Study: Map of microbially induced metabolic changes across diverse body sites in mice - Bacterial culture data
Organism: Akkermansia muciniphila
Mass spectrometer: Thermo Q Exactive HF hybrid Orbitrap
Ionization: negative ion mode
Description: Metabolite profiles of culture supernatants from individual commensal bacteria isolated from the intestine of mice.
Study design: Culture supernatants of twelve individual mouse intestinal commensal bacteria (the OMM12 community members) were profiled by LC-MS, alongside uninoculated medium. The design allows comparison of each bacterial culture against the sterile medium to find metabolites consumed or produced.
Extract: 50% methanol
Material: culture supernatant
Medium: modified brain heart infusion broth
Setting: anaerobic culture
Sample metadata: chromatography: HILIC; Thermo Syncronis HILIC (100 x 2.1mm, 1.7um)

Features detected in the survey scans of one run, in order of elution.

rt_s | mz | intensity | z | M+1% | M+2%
276 | 387.048 | 3.6e4 | - | - | -
276 | 505.226 | 3.3e4 | 1 | 22 | -
276 | 526.224 | 2.9e4 | - | - | -
276 | 325.079 | 2.9e4 | - | - | -
276 | 261.087 | 2.8e4 | - | - | -
276 | 145.931 | 2.4e4 | - | - | -
276 | 396.061 | 2.3e4 | - | - | -
276 | 331.149 | 2.2e4 | - | - | -
276 | 369.030 | 2.1e4 | - | - | -
276 | 353.131 | 2.0e4 | - | - | -
276 | 393.163 | 1.7e4 | - | - | -
276 | 336.040 | 1.4e4 | - | - | -
276 | 329.086 | 1.4e4 | - | - | -
276 | 359.144 | 1.3e4 | - | - | -
276 | 405.953 | 1.2e4 | - | - | -
277 | 328.186 | 8.8e4 | 1 | 19 | -
277 | 192.928 | 1.8e4 | - | - | -
277 | 311.167 | 5.0e4 | - | - | -
277 | 193.815 | 3.3e4 | - | - | -
277 | 257.818 | 3.0e4 | - | - | -
277 | 331.107 | 2.9e4 | - | - | -
277 | 207.918 | 2.2e4 | - | - | -
277 | 129.975 | 2.0e4 | - | - | -
277 | 157.967 | 1.4e4 | - | - | -
277 | 174.001 | 1.4e4 | - | - | -
278 | 201.801 | 6.7e4 | - | - | -
278 | 128.061 | 2.8e4 | - | - | -
278 | 101.980 | 2.5e4 | - | - | -
279 | 280.079 | 2.2e4 | - | - | -
279 | 311.882 | 1.5e4 | - | - | -
279 | 110.957 | 1.0e5 | - | - | -
279 | 292.869 | 5.9e4 | - | - | -
279 | 392.142 | 4.5e4 | - | - | -
279 | 285.144 | 2.9e4 | - | - | -
279 | 277.139 | 2.8e4 | - | - | -
279 | 295.946 | 2.7e4 | - | - | -
279 | 165.990 | 2.7e4 | - | - | -
279 | 252.086 | 2.5e4 | - | - | -
279 | 182.092 | 1.5e4 | - | - | -
279 | 286.880 | 1.5e4 | - | - | -
279 | 215.103 | 1.4e4 | - | - | -
280 | 360.176 | 1.1e5 | 1 | 17 | -
280 | 242.012 | 6.4e4 | - | - | -
280 | 245.059 | 5.5e4 | - | - | -
280 | 128.046 | 5.2e4 | - | - | -
280 | 187.041 | 4.6e4 | - | - | -
280 | 388.186 | 4.3e4 | - | - | -
280 | 395.130 | 4.0e4 | - | - | -
280 | 387.139 | 3.0e4 | - | - | -
280 | 294.129 | 2.2e4 | - | - | -
280 | 153.868 | 2.2e4 | - | - | -
280 | 343.124 | 2.1e4 | - | - | -
280 | 316.150 | 2.1e4 | - | - | -
280 | 517.228 | 1.7e4 | - | - | -
280 | 313.879 | 1.4e4 | - | - | -
280 | 358.124 | 1.3e4 | - | - | -
280 | 494.260 | 1.2e4 | - | - | -
281 | 280.062 | 1.2e5 | 1 | 18 | -
281 | 246.058 | 7.4e4 | - | - | -
281 | 128.044 | 5.7e4 | - | - | -
281 | 130.041 | 5.0e4 | - | - | -
281 | 85.029 | 4.4e4 | - | - | -
281 | 121.029 | 4.3e4 | - | - | -
281 | 501.200 | 3.5e4 | - | - | -
281 | 600.268 | 3.4e4 | - | - | -
281 | 374.101 | 3.3e4 | - | - | -
281 | 321.172 | 2.8e4 | - | - | -
281 | 266.983 | 2.2e4 | - | - | -
281 | 245.061 | 2.1e4 | - | - | -
281 | 175.024 | 2.1e4 | - | - | -
281 | 127.685 | 1.8e4 | - | - | -
281 | 214.015 | 1.7e4 | - | - | -
281 | 194.996 | 1.6e4 | - | - | -
281 | 302.098 | 1.4e4 | - | - | -
281 | 414.139 | 1.3e4 | - | - | -
281 | 214.054 | 1.3e4 | - | - | -
281 | 699.375 | 7.6e4 | 1 | 41 | -
281 | 600.307 | 6.6e4 | 1 | 31 | -
281 | 96.960 | 3.2e4 | - | - | -
281 | 93.045 | 2.6e4 | - | - | -
281 | 139.006 | 2.3e4 | - | - | -
281 | 529.150 | 2.1e4 | - | - | -
281 | 248.930 | 1.9e4 | - | - | -
281 | 412.019 | 1.8e4 | - | - | -
281 | 185.092 | 1.4e4 | - | - | -
281 | 130.050 | 1.4e4 | - | - | -
281 | 266.077 | 1.2e4 | - | - | -
281 | 373.032 | 1.2e4 | - | - | -
282 | 232.931 | 9.0e4 | - | - | -
282 | 189.039 | 4.6e4 | - | - | -
282 | 394.100 | 4.5e4 | 1 | 24 | -
282 | 246.933 | 3.9e4 | - | - | -
282 | 382.045 | 3.5e4 | - | - | -
282 | 554.129 | 3.0e4 | - | - | -
282 | 100.040 | 2.6e4 | - | - | -
282 | 318.998 | 2.5e4 | - | - | -
282 | 265.076 | 2.5e4 | - | - | -
282 | 166.008 | 2.4e4 | - | - | -
282 | 459.244 | 2.1e4 | - | - | -
282 | 511.087 | 1.9e4 | - | - | -
282 | 258.073 | 1.9e4 | - | - | -
282 | 262.928 | 1.8e4 | - | - | -
282 | 443.176 | 1.7e4 | - | - | -
282 | 419.155 | 1.6e4 | - | - | -
282 | 82.954 | 1.6e4 | - | - | -
282 | 243.954 | 1.5e4 | - | - | -
282 | 310.104 | 1.4e4 | - | - | -
282 | 272.956 | 1.3e4 | - | - | -
282 | 291.875 | 1.2e4 | - | - | -
282 | 312.080 | 1.3e5 | - | - | -
282 | 263.079 | 9.8e4 | - | - | -
282 | 477.194 | 8.5e4 | 1 | 24 | -
282 | 406.127 | 7.0e4 | 1 | 20 | -
282 | 512.208 | 6.0e4 | - | - | -
282 | 295.089 | 5.8e4 | - | - | -
282 | 85.999 | 5.3e4 | - | - | -
282 | 191.030 | 5.3e4 | - | - | -
282 | 164.011 | 5.2e4 | - | - | -
282 | 310.996 | 4.8e4 | - | - | -
282 | 539.106 | 4.6e4 | 1 | 32 | -
282 | 287.123 | 4.3e4 | - | - | -
282 | 456.209 | 3.7e4 | - | - | -
282 | 357.142 | 3.3e4 | - | - | -
282 | 414.143 | 3.2e4 | - | - | -
282 | 127.648 | 3.1e4 | - | - | -
282 | 456.069 | 3.1e4 | - | - | -
282 | 124.991 | 2.7e4 | - | - | -
282 | 210.957 | 2.3e4 | - | - | -
282 | 216.050 | 2.2e4 | - | - | -
282 | 174.040 | 2.1e4 | - | - | -
282 | 127.654 | 2.1e4 | - | - | -
282 | 368.030 | 2.1e4 | - | - | -
282 | 351.999 | 2.1e4 | - | - | -
282 | 128.417 | 2.0e4 | - | - | -
282 | 297.151 | 1.9e4 | - | - | -
282 | 328.027 | 1.9e4 | - | - | -
282 | 339.998 | 1.7e4 | - | - | -
282 | 169.958 | 1.7e4 | - | - | -
282 | 285.061 | 1.5e4 | - | - | -
282 | 88.988 | 1.5e4 | - | - | -
282 | 63.992 | 1.4e4 | - | - | -
282 | 314.991 | 1.4e4 | - | - | -
282 | 246.097 | 1.3e4 | - | - | -
282 | 82.029 | 1.3e4 | - | - | -
283 | 440.038 | 1.3e5 | 1 | 20 | -
283 | 357.001 | 1.1e5 | 1 | 12 | -
283 | 355.014 | 8.6e4 | 1 | 16 | -
283 | 293.141 | 5.9e4 | - | - | -
283 | 260.112 | 5.8e4 | - | - | -
283 | 148.952 | 4.7e4 | - | - | -
283 | 229.936 | 3.9e4 | - | - | -
283 | 201.039 | 3.3e4 | - | - | -
283 | 225.965 | 3.2e4 | - | - | -
283 | 269.939 | 3.2e4 | - | - | -
283 | 128.423 | 2.7e4 | - | - | -
283 | 334.100 | 2.4e4 | - | - | -
283 | 390.868 | 2.3e4 | - | - | -
283 | 347.045 | 2.2e4 | - | - | -
283 | 269.962 | 2.1e4 | - | - | -
283 | 328.983 | 1.9e4 | - | - | -
283 | 155.865 | 1.9e4 | - | - | -
283 | 156.029 | 1.8e4 | - | - | -
283 | 157.930 | 1.7e4 | - | - | -
283 | 243.930 | 1.5e4 | - | - | -
283 | 488.222 | 1.4e4 | - | - | -
283 | 325.033 | 1.4e4 | - | - | -
283 | 265.146 | 1.3e4 | - | - | -
283 | 446.056 | 1.3e4 | - | - | -
283 | 493.168 | 1.2e4 | - | - | -
284 | 318.736 | 8.6e4 | - | - | -
284 | 317.116 | 6.8e4 | - | - | -
284 | 375.129 | 4.4e4 | - | - | -
284 | 265.110 | 3.9e4 | - | - | -
284 | 246.087 | 3.7e4 | - | - | -
284 | 310.101 | 3.5e4 | - | - | -
284 | 373.991 | 3.2e4 | - | - | -
284 | 505.192 | 2.8e4 | - | - | -
284 | 188.941 | 2.7e4 | - | - | -
284 | 85.012 | 2.4e4 | - | - | -
284 | 124.987 | 1.8e4 | - | - | -
284 | 328.053 | 1.8e4 | - | - | -
284 | 124.954 | 1.8e4 | - | - | -
284 | 322.024 | 1.7e4 | - | - | -
284 | 415.136 | 1.6e4 | - | - | -
284 | 231.076 | 1.3e4 | - | - | -
284 | 213.123 | 9.5e4 | 1 | 13 | -
284 | 406.123 | 7.1e4 | - | - | -
284 | 228.959 | 6.7e4 | - | - | -
284 | 127.685 | 1.9e4 | - | - | -
284 | 128.386 | 1.7e4 | - | - | -
284 | 340.077 | 1.7e4 | - | - | -
284 | 214.071 | 1.4e4 | - | - | -
284 | 182.009 | 1.3e4 | - | - | -
284 | 218.066 | 1.2e4 | - | - | -
285 | 228.985 | 4.8e4 | - | - | -
285 | 228.962 | 3.5e4 | - | - | -
285 | 346.972 | 2.8e4 | - | - | -
285 | 227.066 | 2.7e4 | - | - | -
285 | 602.280 | 2.0e4 | - | - | -
285 | 213.033 | 1.6e4 | - | - | -
285 | 564.163 | 1.3e4 | - | - | -
285 | 151.947 | 1.3e4 | - | - | -
285 | 651.327 | 1.2e4 | - | - | -
285 | 277.072 | 8.5e4 | 1 | 10 | -
285 | 430.082 | 5.0e4 | - | - | -
285 | 312.996 | 4.1e4 | - | - | -
285 | 61.979 | 3.3e4 | - | - | -
285 | 276.076 | 2.7e4 | - | - | -
285 | 442.038 | 2.7e4 | - | - | -
285 | 503.212 | 2.7e4 | - | - | -
285 | 305.113 | 2.5e4 | - | - | -
285 | 129.011 | 2.1e4 | - | - | -
285 | 296.035 | 1.7e4 | - | - | -
285 | 229.958 | 1.7e4 | - | - | -
285 | 591.061 | 1.6e4 | - | - | -
285 | 329.170 | 1.5e4 | - | - | -
285 | 98.949 | 1.5e4 | - | - | -
285 | 385.160 | 1.4e4 | - | - | -
285 | 334.998 | 1.2e4 | - | - | -
285 | 177.039 | 1.2e4 | - | - | -
286 | 374.170 | 7.1e4 | 1 | 19 | -
286 | 219.062 | 2.0e4 | - | - | -
286 | 455.249 | 1.7e4 | - | - | -
286 | 551.212 | 1.7e4 | - | - | -
286 | 233.971 | 1.6e4 | - | - | -
286 | 336.949 | 1.4e4 | - | - | -
286 | 359.144 | 1.3e4 | - | - | -
286 | 437.165 | 1.2e4 | - | - | -
286 | 130.050 | 1.2e4 | - | - | -
287 | 197.042 | 8.3e4 | - | - | -
287 | 135.044 | 8.2e4 | - | - | -
287 | 190.071 | 4.7e4 | - | - | -
287 | 422.170 | 4.5e4 | - | - | -
287 | 423.223 | 4.2e4 | 1 | 22 | -
287 | 128.025 | 4.1e4 | - | - | -
287 | 261.958 | 3.4e4 | - | - | -
287 | 146.923 | 3.0e4 | - | - | -
287 | 187.990 | 3.0e4 | - | - | -
287 | 411.223 | 3.0e4 | - | - | -
287 | 128.065 | 2.6e4 | - | - | -
287 | 267.952 | 2.5e4 | - | - | -
287 | 180.052 | 2.3e4 | - | - | -
287 | 435.153 | 1.3e4 | - | - | -
287 | 107.036 | 1.3e4 | - | - | -
287 | 333.998 | 1.2e5 | 1 | 12 | -
287 | 425.239 | 1.1e5 | 1 | 19 | -
287 | 367.103 | 1.0e5 | 1 | 12 | -
287 | 119.034 | 9.9e4 | - | - | -
287 | 128.009 | 7.4e4 | - | - | -
287 | 344.108 | 5.7e4 | - | - | -
287 | 211.996 | 5.3e4 | - | - | -
287 | 240.048 | 4.5e4 | - | - | -
287 | 396.011 | 2.8e4 | - | - | -
287 | 366.107 | 2.4e4 | - | - | -
287 | 290.954 | 2.3e4 | - | - | -
287 | 362.873 | 2.3e4 | - | - | -
287 | 169.025 | 2.2e4 | - | - | -
287 | 170.023 | 2.0e4 | - | - | -
287 | 245.113 | 1.9e4 | - | - | -
287 | 278.980 | 1.7e4 | - | - | -
287 | 94.004 | 1.4e4 | - | - | -
287 | 201.967 | 1.4e4 | - | - | -
287 | 297.078 | 1.3e4 | - | - | -
287 | 386.056 | 1.3e4 | - | - | -
288 | 273.964 | 7.9e4 | - | - | -
288 | 235.032 | 6.4e4 | - | - | -
288 | 306.967 | 2.4e4 | - | - | -
288 | 364.036 | 2.0e4 | - | - | -
288 | 212.001 | 1.7e4 | - | - | -
288 | 264.009 | 1.6e4 | - | - | -
288 | 381.084 | 1.3e4 | - | - | -
289 | 185.993 | 8.7e4 | - | - | -
289 | 110.975 | 8.4e4 | - | - | -
289 | 256.118 | 6.8e4 | 1 | 19 | -
289 | 185.056 | 6.8e4 | - | - | -
289 | 269.086 | 5.6e4 | - | - | -
289 | 358.142 | 3.5e4 | - | - | -
289 | 373.123 | 1.9e4 | - | - | -
289 | 243.134 | 1.8e4 | - | - | -
289 | 68.995 | 1.5e4 | - | - | -
289 | 231.955 | 1.4e4 | - | - | -
289 | 401.166 | 1.4e4 | - | - | -
289 | 217.930 | 1.3e4 | - | - | -
289 | 97.931 | 1.3e4 | - | - | -
289 | 467.212 | 1.2e4 | - | - | -
289 | 89.009 | 1.2e4 | - | - | -
289 | 338.170 | 5.9e4 | 1 | 15 | -
289 | 229.959 | 3.0e4 | - | - | -
289 | 61.997 | 3.0e4 | - | - | -
289 | 451.181 | 1.7e4 | - | - | -
289 | 314.098 | 1.5e4 | - | - | -
289 | 517.228 | 1.4e4 | - | - | -
290 | 388.186 | 5.5e4 | 1 | 15 | -
290 | 161.913 | 2.0e4 | - | - | -
290 | 312.975 | 1.8e4 | - | - | -
290 | 144.991 | 1.7e4 | - | - | -
290 | 308.076 | 1.6e4 | - | - | -
291 | 130.014 | 4.9e4 | - | - | -
291 | 61.979 | 3.1e4 | - | - | -
291 | 309.042 | 2.1e4 | - | - | -
291 | 248.920 | 2.1e4 | - | - | -
291 | 119.946 | 1.5e4 | - | - | -
292 | 146.965 | 1.1e5 | - | - | -
292 | 347.093 | 7.4e4 | - | - | -
292 | 187.071 | 5.3e4 | - | - | -
292 | 222.829 | 4.5e4 | - | - | -
292 | 244.849 | 3.6e4 | - | - | -
292 | 441.197 | 3.6e4 | - | - | -
292 | 246.846 | 3.2e4 | - | - | -
292 | 101.980 | 3.2e4 | - | - | -
292 | 184.072 | 2.9e4 | - | - | -
292 | 207.918 | 2.9e4 | - | - | -
292 | 328.150 | 1.6e4 | - | - | -
292 | 375.150 | 1.1e5 | 1 | 12 | -
292 | 224.826 | 4.0e4 | - | - | -
292 | 193.815 | 3.1e4 | - | - | -
292 | 129.975 | 3.1e4 | - | - | -
292 | 387.139 | 2.1e4 | - | - | -
292 | 278.069 | 1.7e4 | - | - | -
293 | 201.801 | 6.3e4 | - | - | -
293 | 220.813 | 5.3e4 | - | - | -
293 | 278.061 | 1.5e4 | - | - | -
293 | 273.108 | 1.4e4 | - | - | -
293 | 187.860 | 1.2e4 | - | - | -
294 | 266.063 | 7.3e4 | 1 | 11 | -
294 | 218.816 | 5.7e4 | - | - | -
294 | 366.090 | 2.5e4 | - | - | -
294 | 311.881 | 1.8e4 | - | - | -
294 | 332.112 | 1.7e4 | - | - | -
294 | 222.810 | 1.6e4 | - | - | -
294 | 300.043 | 1.3e4 | - | - | -
295 | 295.102 | 1.1e5 | 1 | 12 | -
295 | 197.056 | 2.8e4 | - | - | -
295 | 200.017 | 2.6e4 | - | - | -
295 | 160.007 | 2.4e4 | - | - | -
295 | 300.082 | 2.0e4 | - | - | -
295 | 322.064 | 1.6e4 | - | - | -
295 | 315.987 | 1.5e4 | - | - | -
295 | 113.926 | 1.4e4 | - | - | -
296 | 260.969 | 6.1e4 | - | - | -
296 | 287.993 | 3.8e4 | - | - | -
296 | 157.870 | 3.4e4 | - | - | -
296 | 400.145 | 3.4e4 | - | - | -
296 | 283.053 | 2.7e4 | - | - | -
296 | 253.068 | 2.3e4 | - | - | -
296 | 172.998 | 2.1e4 | - | - | -
296 | 155.032 | 2.0e4 | - | - | -
296 | 227.053 | 1.9e4 | - | - | -
296 | 285.144 | 1.9e4 | - | - | -
296 | 344.006 | 1.3e4 | - | - | -
296 | 282.037 | 1.2e4 | - | - | -
296 | 239.027 | 1.2e4 | - | - | -
296 | 600.247 | 3.3e4 | - | - | -
296 | 127.051 | 2.0e4 | - | - | -
296 | 262.969 | 2.0e4 | - | - | -
296 | 199.000 | 1.4e4 | - | - | -
297 | 305.068 | 9.9e4 | 1 | 9 | -
297 | 404.181 | 5.0e4 | 1 | 22 | -
297 | 125.046 | 2.6e4 | - | - | -
298 | 271.129 | 8.8e4 | 1 | 16 | -
298 | 406.142 | 6.2e4 | 1 | 22 | -
298 | 508.275 | 2.8e4 | 1 | 36 | -
298 | 413.181 | 2.1e4 | - | - | -
298 | 297.069 | 2.0e4 | - | - | -
298 | 317.134 | 1.9e4 | - | - | -
298 | 144.066 | 1.8e4 | - | - | -
298 | 272.906 | 1.6e4 | - | - | -
298 | 340.150 | 1.6e4 | - | - | -
298 | 331.113 | 1.6e4 | - | - | -
298 | 300.988 | 1.2e4 | - | - | -
299 | 396.114 | 1.2e5 | 1 | 17 | -
299 | 383.119 | 5.7e4 | 1 | 18 | -
299 | 330.067 | 3.9e4 | - | - | -
299 | 345.129 | 3.2e4 | - | - | -
299 | 74.024 | 3.0e4 | - | - | -
299 | 185.949 | 2.7e4 | - | - | -
299 | 270.909 | 2.2e4 | - | - | -
299 | 552.178 | 1.8e4 | - | - | -
299 | 746.357 | 1.6e4 | - | - | -
299 | 117.030 | 1.4e4 | - | - | -
299 | 483.146 | 1.4e4 | - | - | -
299 | 256.043 | 1.3e4 | - | - | -
299 | 601.250 | 1.3e4 | - | - | -
299 | 287.980 | 1.3e4 | - | - | -
299 | 352.088 | 8.7e4 | 1 | 16 | -
299 | 116.035 | 6.7e4 | - | - | -
299 | 135.031 | 4.1e4 | - | - | -
299 | 535.152 | 3.3e4 | 1 | 23 | -
299 | 268.069 | 2.9e4 | - | - | -
299 | 414.125 | 2.8e4 | - | - | -
299 | 98.024 | 2.4e4 | - | - | -
299 | 357.103 | 2.0e4 | - | - | -
299 | 418.096 | 1.8e4 | - | - | -
299 | 325.030 | 1.2e4 | - | - | -
299 | 405.101 | 1.2e4 | - | - | -
300 | 335.059 | 1.1e5 | 1 | 11 | -
300 | 303.049 | 6.9e4 | 1 | 12 | 31
300 | 348.131 | 6.6e4 | 1 | 11 | 26
300 | 214.032 | 3.5e4 | - | - | -
300 | 397.171 | 3.0e4 | - | - | -
